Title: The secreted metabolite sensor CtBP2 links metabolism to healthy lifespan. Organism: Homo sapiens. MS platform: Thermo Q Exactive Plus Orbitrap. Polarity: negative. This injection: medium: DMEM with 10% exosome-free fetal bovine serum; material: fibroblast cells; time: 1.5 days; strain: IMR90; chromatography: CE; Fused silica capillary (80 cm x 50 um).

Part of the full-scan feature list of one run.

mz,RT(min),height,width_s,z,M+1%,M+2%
783.158,8.08,1.2e4,7,1,50,-
881.725,8.08,1.1e4,7,-,-,-
930.211,8.08,1.0e4,4,-,-,-
856.686,8.08,1.0e4,6,-,-,-
709.632,8.08,8.3e3,5,2,64,-
1028.276,8.08,7.6e3,6,-,-,-
244.029,8.08,5.0e3,7,-,-,-
146.043,8.09,7.4e4,5,-,-,-
930.713,8.09,4.9e3,4,-,-,-
146.042,8.10,4.2e4,7,-,-,-
734.671,8.10,1.1e4,6,2,46,-
102.056,8.11,3.3e5,5,-,-,-
146.029,8.11,2.9e4,6,-,-,-
391.075,8.11,2.1e4,8,-,-,-
882.226,8.11,7.1e3,6,-,-,-
1028.778,8.11,7.1e3,4,-,-,-
129.019,8.11,6.3e3,7,-,-,-
636.105,8.11,5.7e3,9,-,-,-
146.062,8.11,2.4e4,2,-,-,-
146.039,8.11,1.1e4,3,-,-,-
394.975,8.11,6.7e3,23,-,-,-
146.036,8.11,6.1e3,6,-,-,-
444.972,8.11,5.9e3,6,-,-,-
71.908,8.11,5.0e3,6,-,-,-
128.035,8.12,3.2e5,3,-,-,-
146.041,8.12,1.6e4,8,-,-,-
807.697,8.12,1.5e4,7,2,84,-
759.712,8.12,1.1e4,8,-,-,-
331.054,8.12,1.1e4,9,-,-,-
494.969,8.12,7.9e3,3,-,-,-
1004.830,8.12,7.5e3,5,-,-,-
858.278,8.12,6.2e3,7,-,-,-
682.014,8.13,8.4e4,9,1,16,-
758.709,8.13,3.8e4,7,2,68,-
146.064,8.13,2.8e4,2,-,-,-
103.059,8.13,1.7e4,6,-,-,-
881.224,8.13,1.3e4,7,-,-,-
735.260,8.13,1.2e4,4,2,51,-
146.054,8.13,9.8e3,5,-,-,-
763.511,8.13,6.0e3,4,-,-,-
784.751,8.13,5.4e3,4,-,-,-
146.033,8.13,5.2e3,7,-,-,-
685.181,8.14,6.2e4,7,-,-,-
315.081,8.14,4.3e4,9,-,-,-
832.736,8.14,2.2e4,7,1,18,-
784.249,8.14,1.5e4,6,-,-,-
162.041,8.14,1.4e4,8,-,-,-
808.787,8.14,1.2e4,5,-,-,-
544.965,8.14,7.3e3,4,-,-,-
146.330,8.14,7.1e3,7,-,-,-
145.763,8.14,6.0e3,6,-,-,-
587.117,8.15,5.8e3,7,-,-,-
763.491,8.15,4.8e3,4,-,-,-
881.813,8.16,1.6e4,4,-,-,-
71.908,8.16,4.9e3,3,-,-,-
783.246,8.17,7.2e4,5,2,57,-
709.719,8.17,6.3e4,4,2,50,-
856.774,8.17,5.5e4,4,2,85,-
832.235,8.17,4.4e4,7,1,30,-
734.257,8.17,4.1e4,4,2,61,-
807.784,8.17,3.9e4,3,2,61,-
930.300,8.17,3.8e4,3,2,62,-
881.312,8.17,3.3e4,3,-,-,-
767.067,8.17,3.3e4,6,-,-,-
1028.364,8.17,2.0e4,3,1,32,-
979.289,8.17,2.0e4,5,-,-,-
636.694,8.17,1.5e4,2,-,-,-
954.839,8.17,1.5e4,2,2,79,-
906.765,8.17,8.8e3,4,-,-,-
587.205,8.17,8.3e3,4,-,-,-
316.084,8.17,7.0e3,6,-,-,-
294.096,8.17,4.8e3,7,-,-,-
734.169,8.17,2.0e4,8,-,-,-
482.101,8.17,1.6e4,2,-,-,-
611.655,8.17,1.6e4,2,2,53,-
74.025,8.17,1.4e4,3,-,-,-
955.253,8.17,8.0e3,7,-,-,-
555.993,8.17,7.5e3,5,-,-,-
339.086,8.18,3.0e5,2,1,13,-
231.098,8.18,2.8e4,2,-,-,-
813.055,8.18,2.5e4,3,-,-,-
497.101,8.18,2.4e4,2,-,-,-
116.035,8.18,1.8e4,2,-,-,-
144.012,8.18,1.4e4,2,-,-,-
110.985,8.18,1.3e4,43,-,-,-
193.031,8.18,1.0e4,2,-,-,-
98.025,8.18,8.9e3,4,-,-,-
149.061,8.19,3.3e4,2,-,-,-
267.015,8.19,2.8e4,2,-,-,-
387.987,8.19,2.6e4,2,-,-,-
259.130,8.19,2.3e4,2,1,14,-
162.023,8.19,1.6e4,3,-,-,-
87.009,8.19,4.8e3,6,-,-,-
535.036,8.20,1.1e5,2,1,18,-
176.936,8.20,3.1e4,3,-,-,-
633.013,8.20,2.5e4,2,1,12,-
76.970,8.20,1.7e4,2,-,-,-
199.043,8.20,5.3e3,3,-,-,-
272.000,8.21,1.4e4,2,-,-,-
108.996,8.22,3.6e4,3,-,-,-
174.023,8.22,1.4e4,3,-,-,-
98.974,8.22,5.6e3,9,-,-,-
130.051,8.23,1.1e5,2,1,6,-
167.021,8.23,3.9e4,3,-,-,-
88.040,8.23,1.8e4,3,-,-,-
245.114,8.23,1.5e4,4,1,13,-
460.951,8.23,7.7e3,2,-,-,-
154.947,8.23,5.5e3,19,-,-,-
94.981,8.24,4.1e4,4,-,-,-
228.028,8.24,1.1e4,3,-,-,-
176.936,8.24,3.3e4,2,-,-,-
75.562,8.25,1.9e4,8,-,-,-
158.925,8.25,1.0e4,21,-,-,-
412.882,8.25,7.9e3,19,-,-,-
76.970,8.26,1.7e4,2,-,-,-
128.017,8.27,6.7e3,3,-,-,-
349.054,8.28,8.3e4,4,1,10,2
447.031,8.28,2.4e4,4,1,10,-
467.091,8.28,1.5e4,3,1,15,8
126.002,8.28,1.4e4,4,1,8,-
545.007,8.28,1.3e4,4,-,-,-
269.984,8.28,1.0e4,3,-,-,-
83.991,8.28,6.7e3,3,-,-,-
642.984,8.28,6.5e3,3,-,-,-
565.067,8.28,5.7e3,3,-,-,-
353.048,8.29,1.6e5,3,1,20,5
451.025,8.29,2.3e4,3,1,22,6
115.076,8.29,2.1e4,3,1,8,-
549.002,8.29,8.3e3,4,1,18,-
94.981,8.31,4.6e4,6,-,-,-
174.947,8.31,4.5e4,9,-,-,-
108.996,8.31,4.0e4,6,-,-,-
76.970,8.31,1.8e4,3,-,-,-
216.928,8.31,1.1e4,19,-,-,-
98.974,8.31,7.6e3,7,-,-,-
409.145,8.31,5.4e3,18,-,-,-
169.992,8.32,1.4e4,3,-,-,-
108.996,8.33,3.4e4,4,-,-,-
245.114,8.33,1.3e4,4,1,15,-
133.051,8.33,1.1e4,3,-,-,-
203.067,8.33,8.2e3,3,-,-,-
414.845,8.33,7.4e3,17,-,-,-
512.822,8.34,2.2e4,17,-,-,-
217.083,8.34,1.5e4,2,1,12,-
96.960,8.34,7.5e3,3,-,-,-
176.936,8.35,3.6e4,6,-,-,-
334.879,8.35,1.6e4,18,-,-,-
254.913,8.35,7.4e3,18,-,-,-
610.799,8.36,2.8e4,17,1,7,-
217.083,8.36,2.3e4,2,1,7,-
586.854,8.36,1.7e4,17,-,-,-
390.900,8.36,6.2e4,18,-,-,-
94.981,8.36,4.8e4,2,-,-,-
176.936,8.36,3.0e4,3,-,-,-
76.970,8.36,1.8e4,7,-,-,-
352.890,8.36,6.2e3,18,-,-,-
488.877,8.37,2.8e4,17,-,-,-
608.835,8.37,5.1e3,18,-,-,-
236.902,8.39,1.3e4,18,-,-,-
231.098,8.40,1.4e4,3,1,10,-
362.050,8.41,6.1e4,3,1,12,-
510.858,8.41,6.4e3,18,-,-,-
655.980,8.41,4.7e3,3,-,-,-
460.027,8.42,1.4e4,4,1,11,-
129.056,8.42,7.8e3,4,-,-,-
180.522,8.42,7.5e3,4,-,-,-
302.099,8.42,7.0e3,5,1,23,-
558.004,8.42,6.4e3,4,-,-,-
94.981,8.43,4.2e4,8,-,-,-
259.130,8.43,1.4e4,4,-,-,-
75.562,8.44,2.0e4,6,-,-,-
423.161,8.44,5.7e3,16,1,26,-
108.996,8.45,3.9e4,6,-,-,-
432.856,8.45,1.1e4,17,-,-,-
132.030,8.47,1.2e5,2,1,9,-
117.056,8.47,2.8e4,4,1,5,-
300.049,8.47,2.0e4,4,1,13,-
230.997,8.47,1.5e4,4,1,10,-
453.075,8.47,7.2e3,4,-,-,-
398.025,8.47,7.1e3,4,-,-,-
135.045,8.49,5.1e4,4,1,9,-
280.983,8.49,5.3e3,114,-,-,-
88.040,8.50,8.5e4,2,-,-,-
115.003,8.50,1.3e4,2,-,-,-
248.080,8.51,8.0e3,7,2,30,-
327.984,8.52,3.6e4,4,1,8,3
134.034,8.52,2.1e4,4,-,-,-
287.049,8.52,1.6e4,3,1,10,-
251.989,8.52,1.1e4,4,-,-,-
363.044,8.52,8.3e3,4,-,-,-
349.966,8.52,5.7e3,4,-,-,-
230.007,8.53,3.1e5,4,1,5,2
133.033,8.53,1.2e5,3,1,1,-
479.093,8.53,4.0e4,3,1,14,-
265.067,8.53,3.4e4,3,1,11,-
132.033,8.53,1.7e4,3,1,16,8
114.020,8.53,1.1e4,4,-,-,-
132.045,8.53,8.6e3,3,-,-,-
309.109,8.53,4.8e3,4,-,-,-
346.055,8.54,2.2e5,3,1,11,1
444.032,8.54,5.8e4,3,1,11,2
162.041,8.54,7.9e3,3,-,-,-
555.994,8.54,6.0e3,3,-,-,-
132.046,8.54,5.7e3,2,-,-,-
542.009,8.55,2.1e4,3,1,11,-
639.986,8.55,7.3e3,3,-,-,-
246.073,8.55,4.8e3,4,-,-,-
271.067,8.56,9.6e3,3,-,-,-
75.009,8.56,6.3e3,3,-,-,-
227.053,8.56,5.6e3,2,-,-,-
233.007,8.56,7.3e4,3,1,4,-
279.053,8.56,5.4e4,2,1,11,-
454.111,8.56,4.2e4,3,1,19,12
226.552,8.56,4.1e4,3,-,-,-
75.561,8.56,1.8e4,5,-,-,-
552.087,8.56,1.7e4,3,1,20,-
376.133,8.56,1.1e4,3,1,14,-
278.056,8.56,1.0e4,2,-,-,-
369.043,8.56,7.7e3,2,-,-,-
330.983,8.56,7.1e3,2,-,-,-
650.064,8.56,5.1e3,3,-,-,-
76.970,8.57,1.8e4,5,-,-,-
274.104,8.57,1.4e4,3,-,-,-
108.996,8.58,3.4e4,3,-,-,-
117.056,8.58,8.7e3,3,-,-,-
101.061,8.59,1.5e4,4,-,-,-
144.030,8.61,1.1e4,3,-,-,-
242.007,8.61,8.0e3,3,-,-,-
244.985,8.61,6.4e3,46,-,-,-
594.974,8.61,6.2e3,4,-,-,-
408.108,8.61,5.8e3,4,-,-,-
203.067,8.62,1.2e5,4,1,8,1
207.012,8.62,5.9e4,3,1,14,5
319.043,8.62,4.9e4,4,1,9,2
301.044,8.62,1.8e4,4,-,-,-
417.020,8.62,1.4e4,4,1,10,-
304.989,8.62,1.2e4,3,-,-,-
370.530,8.62,9.5e3,3,-,-,-
399.021,8.62,8.5e3,4,-,-,-
514.997,8.62,8.0e3,4,-,-,-
96.960,8.62,6.2e3,3,-,-,-
496.998,8.62,5.4e3,3,-,-,-
742.067,8.62,5.8e4,4,1,23,7
309.506,8.62,3.8e4,4,2,24,-
840.046,8.62,2.0e4,4,1,21,-
159.077,8.62,6.6e3,4,-,-,-
938.022,8.62,5.0e3,4,-,-,-
176.936,8.64,3.3e4,2,-,-,-
432.856,8.64,8.8e3,10,-,-,-
393.072,8.64,5.6e3,3,-,-,-
94.981,8.65,5.5e4,11,-,-,-
556.002,8.66,1.9e4,153,-,-,-
230.986,8.66,4.8e3,5,-,-,-
166.018,8.67,5.4e4,3,1,5,4
108.996,8.67,3.9e4,12,1,2,-
75.562,8.67,1.9e4,8,-,-,-
263.995,8.67,1.1e4,4,-,-,-
378.097,8.68,8.3e3,4,-,-,-
176.936,8.69,4.0e4,7,-,-,-
289.033,8.69,2.3e4,4,1,13,-
245.114,8.69,8.9e3,4,-,-,-
414.845,8.69,6.6e3,10,-,-,-
387.010,8.69,6.1e3,4,-,-,-
80.963,8.69,5.1e3,26,-,-,-
337.055,8.69,5.1e3,4,-,-,-
352.890,8.70,5.7e3,10,-,-,-
128.035,8.71,1.5e5,2,-,-,-
99.009,8.71,9.5e3,4,-,-,-
132.030,8.71,5.2e3,4,-,-,-
131.035,8.72,4.9e3,4,-,-,-
94.981,8.73,4.8e4,4,-,-,-
152.002,8.73,3.5e4,2,-,-,-
98.974,8.73,7.8e3,24,-,-,-
341.079,8.74,9.4e3,5,2,31,-
75.561,8.75,1.7e4,3,-,-,-
347.039,8.75,1.2e4,4,1,13,-
128.038,8.75,8.4e3,3,-,-,-
152.996,8.75,7.6e3,4,-,-,-
152.002,8.75,8.8e4,3,1,3,4
88.040,8.75,2.0e4,3,-,-,-
119.035,8.75,1.9e4,4,1,5,-
130.039,8.75,1.6e4,4,-,-,-
249.979,8.75,1.5e4,3,-,-,-
247.994,8.75,1.4e4,4,-,-,-
128.038,8.75,1.3e4,2,1,16,20
347.956,8.75,1.2e4,3,-,-,-
445.933,8.75,9.8e3,3,-,-,-
128.021,8.75,5.6e3,4,-,-,-
257.078,8.76,7.6e4,3,1,11,-
749.057,8.76,1.3e4,4,1,27,-
323.989,8.76,1.1e4,5,-,-,-
355.054,8.76,9.3e3,3,-,-,-
129.032,8.76,8.6e3,3,-,-,-
224.023,8.76,8.0e3,3,-,-,-
279.059,8.76,6.0e3,3,-,-,-
260.089,8.80,1.4e4,3,1,15,-
108.996,8.81,3.9e4,3,-,-,-
176.936,8.81,3.3e4,6,-,-,-
76.970,8.81,1.7e4,4,-,-,-
116.035,8.81,7.2e3,3,-,-,-
380.083,8.81,5.7e3,4,2,57,-
300.049,8.82,9.7e4,4,1,8,-
379.086,8.82,4.1e4,4,2,34,-
398.025,8.82,2.4e4,4,1,10,-
759.180,8.82,1.4e4,4,1,32,13
420.021,8.82,1.1e4,3,-,-,-
496.002,8.82,1.1e4,4,-,-,-
196.950,8.82,5.5e3,79,-,-,-
593.979,8.82,5.2e3,3,-,-,-
132.012,8.83,9.2e4,3,1,5,4
103.040,8.83,5.1e4,3,-,-,-
322.044,8.83,3.5e4,4,1,10,-
229.989,8.83,3.1e4,3,-,-,-
252.388,8.83,1.3e4,4,3,29,-
108.996,8.84,3.5e4,6,-,-,-
227.032,8.84,1.4e4,5,-,-,-
73.029,8.84,1.4e4,18,-,-,-
313.044,8.85,7.9e3,4,-,-,-
98.974,8.85,6.9e3,9,-,-,-
287.028,8.86,2.3e4,3,-,-,-
96.960,8.86,6.8e3,4,-,-,-
145.062,8.86,5.4e3,4,-,-,-
189.052,8.87,1.7e5,4,1,6,1
76.970,8.87,1.7e4,3,-,-,-
385.005,8.87,1.4e4,4,-,-,-
580.959,8.87,6.6e3,4,-,-,-
678.936,8.87,6.6e3,4,-,-,-
750.078,8.87,5.6e3,5,-,-,-
482.982,8.87,4.7e3,4,-,-,-
293.114,8.87,5.0e3,4,-,-,-
96.960,8.88,1.1e4,13,-,-,-
119.035,8.88,6.9e3,4,-,-,-
170.997,8.90,1.9e4,3,-,-,-
174.947,8.91,4.1e4,16,-,-,-
75.562,8.91,1.9e4,9,-,-,-
176.936,8.92,3.5e4,4,-,-,-
247.093,8.92,9.7e3,4,-,-,-
494.098,8.93,8.6e3,6,-,-,-
289.033,8.94,7.7e4,4,1,9,2
387.009,8.94,2.1e4,4,1,6,-
484.986,8.94,1.9e4,4,1,9,-
582.963,8.94,6.2e3,4,-,-,-
279.098,8.94,1.3e4,4,1,25,-
409.145,8.94,5.5e3,68,-,-,-
166.066,8.94,5.0e3,103,-,-,-
108.996,8.95,3.6e4,7,-,-,-
76.970,8.95,1.8e4,5,-,-,-
98.974,8.95,6.8e3,7,-,-,-
75.562,8.96,2.1e4,6,-,-,-
273.038,8.96,1.6e4,4,1,9,-
236.902,8.96,1.3e4,12,-,-,-
115.040,8.96,1.2e4,3,-,-,-
154.947,8.96,6.2e3,64,-,-,-
181.072,8.97,1.1e4,70,1,12,-
301.121,8.97,6.4e3,4,-,-,-
323.028,8.99,9.8e4,4,1,10,2
94.981,8.99,5.0e4,10,-,-,-
421.005,8.99,3.7e4,4,1,13,-
518.982,8.99,1.3e4,3,1,6,-
280.022,8.99,6.2e3,4,-,-,-
616.959,8.99,6.2e3,4,-,-,-
423.161,8.99,5.4e3,66,1,22,-
158.925,9.00,1.0e4,26,-,-,-
76.970,9.02,1.8e4,3,-,-,-
274.104,9.02,1.4e4,4,1,12,-
322.044,9.02,8.3e3,3,-,-,-
171.012,9.04,1.2e4,3,1,11,-
377.535,9.04,8.4e3,4,2,25,-
108.996,9.05,3.8e4,3,-,-,-
853.052,9.05,5.2e3,4,1,34,-
217.083,9.05,5.2e3,4,-,-,-
377.033,9.06,4.6e4,4,1,4,-
755.075,9.06,1.5e4,4,1,33,-
103.040,9.06,5.8e3,4,-,-,-
259.022,9.07,2.0e5,4,1,7,2
454.976,9.07,3.3e4,4,1,9,6
552.953,9.07,1.7e4,5,1,6,8
650.929,9.07,8.1e3,5,-,-,-
356.999,9.08,5.3e4,4,1,7,-
261.038,9.08,1.5e4,4,-,-,-
194.988,9.09,6.3e3,104,-,-,-
331.055,9.10,1.1e4,4,-,-,-
233.078,9.11,7.3e4,4,1,8,-
121.029,9.11,8.8e3,4,-,-,-
429.031,9.11,7.3e3,3,-,-,-
527.008,9.11,5.1e3,4,-,-,-
108.996,9.12,3.8e4,6,-,-,-
174.947,9.12,3.6e4,2,-,-,-
98.974,9.12,7.8e3,11,-,-,-
365.520,9.12,6.4e3,4,2,32,-
307.033,9.13,6.4e3,3,-,-,-
230.986,9.13,4.8e3,70,-,-,-
512.822,9.13,2.4e4,73,-,-,-
75.562,9.13,1.8e4,10,-,-,-
87.045,9.13,7.7e3,5,-,-,-
273.038,9.14,4.9e3,4,-,-,-
187.007,9.16,2.2e4,4,1,11,-
284.984,9.16,5.8e3,4,-,-,-
356.999,9.18,1.4e4,4,-,-,-
454.976,9.18,7.4e3,4,-,-,-
